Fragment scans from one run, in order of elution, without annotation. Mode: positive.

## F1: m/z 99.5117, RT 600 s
# MAIN PEAKS, > 20 %
97.0082 / 98.0108
# OTHER PEAKS, ≤ 20 %
85.0919 / 88.0051 / 89.0009 / 97.0817 / 97.1064

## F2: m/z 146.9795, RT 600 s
# MAIN PEAKS, > 20 %
118.9642 / 123.9607
# OTHER PEAKS, ≤ 20 %
100.1099 / 101.1136 / 103.9499 / 116.9493 / 116.9730 / 122.9600 / 128.9467 / 133.9599 / 134.9557 / 140.9431 / 146.9821

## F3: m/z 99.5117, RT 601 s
# MAIN PEAKS, > 20 %
88.0035 / 97.0085 / 98.0085
# OTHER PEAKS, ≤ 20 %
74.9375 / 78.9984 / 79.9973 / 88.0247 / 89.0016 / 90.9437 / 92.9459 / 93.0015 / 96.0094

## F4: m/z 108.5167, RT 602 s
# MAIN PEAKS, > 20 %
86.0050 / 87.0038 / 96.0084 / 97.0103 / 106.0139
# OTHER PEAKS, ≤ 20 %
88.0037 / 88.9983 / 91.9648 / 95.0109 / 97.0281 / 97.0652 / 98.0144 / 98.9466 / 99.0109 / 99.9453 / 105.0139

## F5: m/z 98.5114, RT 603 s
# MAIN PEAKS, > 20 %
87.0028 / 88.0016 / 96.0087 / 97.0087
# OTHER PEAKS, ≤ 20 %
78.0016 / 83.0004 / 84.0025 / 86.0075 / 89.0015 / 89.9603 / 90.9450 / 94.9960 / 95.0123 / 96.0782 / 96.1277

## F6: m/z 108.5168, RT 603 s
# MAIN PEAKS, > 20 %
87.0036 / 96.0082
# OTHER PEAKS, ≤ 20 %
78.0014 / 86.0068 / 88.0020 / 90.9448 / 93.0555 / 94.9891 / 95.0106 / 96.0748 / 97.0065 / 98.0189 / 99.0119 / 99.9467 / 104.0140 / 105.0139 / 106.0148

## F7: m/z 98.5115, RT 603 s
# MAIN PEAKS, > 20 %
87.0037 / 96.0071
# OTHER PEAKS, ≤ 20 %
77.9960 / 86.0065 / 87.1040 / 88.0011 / 90.9461 / 93.0143 / 97.0085

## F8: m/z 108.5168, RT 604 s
# MAIN PEAKS, > 20 %
87.0038 / 96.0101 / 105.0141
# OTHER PEAKS, ≤ 20 %
82.1134 / 86.0081 / 87.0771 / 89.0022 / 90.8898 / 90.9492 / 95.0042 / 97.0104 / 98.0132 / 99.0147 / 99.9477 / 103.0005 / 104.9951

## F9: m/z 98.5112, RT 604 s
# MAIN PEAKS, > 20 %
87.0032 / 96.0084
# OTHER PEAKS, ≤ 20 %
86.9726 / 88.0038 / 90.9460 / 91.9463 / 95.0113 / 97.0075

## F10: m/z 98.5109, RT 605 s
# MAIN PEAKS, > 20 %
87.0031 / 96.0081
# OTHER PEAKS, ≤ 20 %
77.9977 / 86.0066 / 90.0050 / 90.9471 / 90.9878 / 95.0089 / 97.0081

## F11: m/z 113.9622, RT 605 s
# MAIN PEAKS, > 20 %
90.9466 / 108.9566 / 113.9619
# OTHER PEAKS, ≤ 20 %
74.9361 / 90.0004 / 99.0048 / 100.9421 / 102.1163 / 103.9475 / 108.0104

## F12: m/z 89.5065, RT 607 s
# MAIN PEAKS, > 20 %
87.0038
# OTHER PEAKS, ≤ 20 %
77.9959 / 82.8980 / 84.0011 / 86.0056 / 88.0048

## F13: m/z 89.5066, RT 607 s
# MAIN PEAKS, > 20 %
87.0037
# OTHER PEAKS, ≤ 20 %
77.9961 / 86.0056

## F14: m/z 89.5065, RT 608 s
# MAIN PEAKS, > 20 %
87.0030
# OTHER PEAKS, ≤ 20 %
78.0002 / 86.0055

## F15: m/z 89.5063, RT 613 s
# MAIN PEAKS, > 20 %
87.0036
# OTHER PEAKS, ≤ 20 %
77.9973 / 86.0063

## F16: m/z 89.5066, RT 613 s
# MAIN PEAKS, > 20 %
87.0034
# OTHER PEAKS, ≤ 20 %
77.9986 / 86.0050

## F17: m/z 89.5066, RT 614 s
# MAIN PEAKS, > 20 %
87.0034
# OTHER PEAKS, ≤ 20 %
77.9983 / 86.0061 / 86.8886 / 88.0053

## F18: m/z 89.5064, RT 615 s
# MAIN PEAKS, > 20 %
87.0037
# OTHER PEAKS, ≤ 20 %
77.9983 / 86.0069

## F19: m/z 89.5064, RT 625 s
# MAIN PEAKS, > 20 %
87.0044
# OTHER PEAKS, ≤ 20 %
77.9990 / 82.9949 / 86.0055 / 87.1145

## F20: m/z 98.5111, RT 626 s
# MAIN PEAKS, > 20 %
87.0031 / 96.0119
# OTHER PEAKS, ≤ 20 %
88.0054 / 90.9462

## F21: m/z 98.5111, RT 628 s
# MAIN PEAKS, > 20 %
87.0032 / 96.0083
# OTHER PEAKS, ≤ 20 %
86.0052 / 90.9463 / 95.0112

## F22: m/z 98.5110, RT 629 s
# MAIN PEAKS, > 20 %
87.0037 / 96.0064
# OTHER PEAKS, ≤ 20 %
88.0051 / 90.9445

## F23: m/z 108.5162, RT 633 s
# MAIN PEAKS, > 20 %
87.0035 / 96.0073
# OTHER PEAKS, ≤ 20 %
95.0118 / 99.9447

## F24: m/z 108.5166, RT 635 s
# MAIN PEAKS, > 20 %
87.0031 / 95.0117 / 96.0087
# OTHER PEAKS, ≤ 20 %
86.0058 / 89.9373 / 99.0094 / 103.9575 / 105.0115

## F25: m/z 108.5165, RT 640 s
# MAIN PEAKS, > 20 %
87.0038 / 96.0087
# OTHER PEAKS, ≤ 20 %
86.0041 / 88.0045 / 96.0685 / 98.0146 / 99.0127 / 105.0143

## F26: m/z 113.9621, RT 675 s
# MAIN PEAKS, > 20 %
90.9463 / 113.9620
# OTHER PEAKS, ≤ 20 %
91.9488 / 99.0026 / 100.9420 / 108.9060 / 108.9505 / 109.9526

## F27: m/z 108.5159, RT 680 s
# MAIN PEAKS, > 20 %
87.0052 / 96.0074
# OTHER PEAKS, ≤ 20 %
90.9014 / 90.9465 / 105.0148 / 106.0110

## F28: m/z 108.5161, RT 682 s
# MAIN PEAKS, > 20 %
87.0033 / 96.0070
# OTHER PEAKS, ≤ 20 %
77.9967 / 96.0630 / 98.0069 / 99.9446

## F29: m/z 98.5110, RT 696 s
# MAIN PEAKS, > 20 %
87.0025 / 96.0088 / 97.0098
# OTHER PEAKS, ≤ 20 %
82.9952

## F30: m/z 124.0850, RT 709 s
# MAIN PEAKS, > 20 %
124.0865
# OTHER PEAKS, ≤ 20 %
75.9399 / 83.0595 / 102.9559 / 105.0662 / 106.0666

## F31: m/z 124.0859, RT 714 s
# MAIN PEAKS, > 20 %
124.0845
# OTHER PEAKS, ≤ 20 %
106.0683 / 107.0380 / 107.0596

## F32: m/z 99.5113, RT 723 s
# MAIN PEAKS, > 20 %
88.0040 / 97.0106
# OTHER PEAKS, ≤ 20 %
74.9382 / 88.0690 / 89.0007 / 96.0459 / 96.9579

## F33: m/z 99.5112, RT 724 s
# MAIN PEAKS, > 20 %
97.0074
# OTHER PEAKS, ≤ 20 %
88.0030 / 89.0007 / 92.9484 / 98.0065

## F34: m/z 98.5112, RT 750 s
# MAIN PEAKS, > 20 %
87.0048 / 96.0069
# OTHER PEAKS, ≤ 20 %
77.9977 / 95.0131 / 95.9637

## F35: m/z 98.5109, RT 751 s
# MAIN PEAKS, > 20 %
87.0032 / 96.0084
# OTHER PEAKS, ≤ 20 %
74.9949 / 77.9989 / 86.0015 / 88.9525 / 90.9504 / 95.0120

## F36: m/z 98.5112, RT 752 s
# MAIN PEAKS, > 20 %
87.0028 / 96.0083 / 98.5115
# OTHER PEAKS, ≤ 20 %
86.0036 / 86.5041 / 87.5034 / 93.5044 / 95.5091 / 96.1529

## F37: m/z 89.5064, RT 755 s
# MAIN PEAKS, > 20 %
87.0034
# OTHER PEAKS, ≤ 20 %
82.9950 / 85.9946

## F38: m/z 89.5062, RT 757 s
# MAIN PEAKS, > 20 %
87.0037
# OTHER PEAKS, ≤ 20 %
77.9995 / 84.5001 / 86.4961

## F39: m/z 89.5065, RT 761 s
# MAIN PEAKS, > 20 %
87.0033
# OTHER PEAKS, ≤ 20 %
77.9986 / 82.9971 / 86.0042 / 86.8947 / 87.0510

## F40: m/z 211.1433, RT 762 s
# MAIN PEAKS, > 20 %
86.0982 / 211.1406
# OTHER PEAKS, ≤ 20 %
84.9593 / 90.9013 / 98.0602 / 102.9689 / 122.0828 / 125.9847 / 138.1270 / 140.9603 / 147.9352 / 155.0818 / 155.1531 / 174.0808 / 183.1418 / 184.1438 / 188.9768

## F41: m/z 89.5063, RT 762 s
# MAIN PEAKS, > 20 %
87.0037
# OTHER PEAKS, ≤ 20 %
77.0111 / 78.4966 / 84.4993 / 86.0041 / 86.5003 / 87.5058

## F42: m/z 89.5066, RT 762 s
# MAIN PEAKS, > 20 %
87.0029
# OTHER PEAKS, ≤ 20 %
74.9955 / 77.9978 / 85.9956

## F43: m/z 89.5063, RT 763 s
# MAIN PEAKS, > 20 %
87.0031
# OTHER PEAKS, ≤ 20 %
86.0046 / 86.9827 / 88.0060

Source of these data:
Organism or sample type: Escherichia coli
Instrument: maXis 4G
Preparation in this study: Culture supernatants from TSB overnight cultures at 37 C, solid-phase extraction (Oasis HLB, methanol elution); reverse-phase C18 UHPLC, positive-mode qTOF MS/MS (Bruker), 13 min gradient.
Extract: solid-phase extraction, methanol eluate
Medium: tryptic soy broth
Material: culture supernatant
Project: AMG Bloom Attack
Tags: bacteria, cultures, bloom
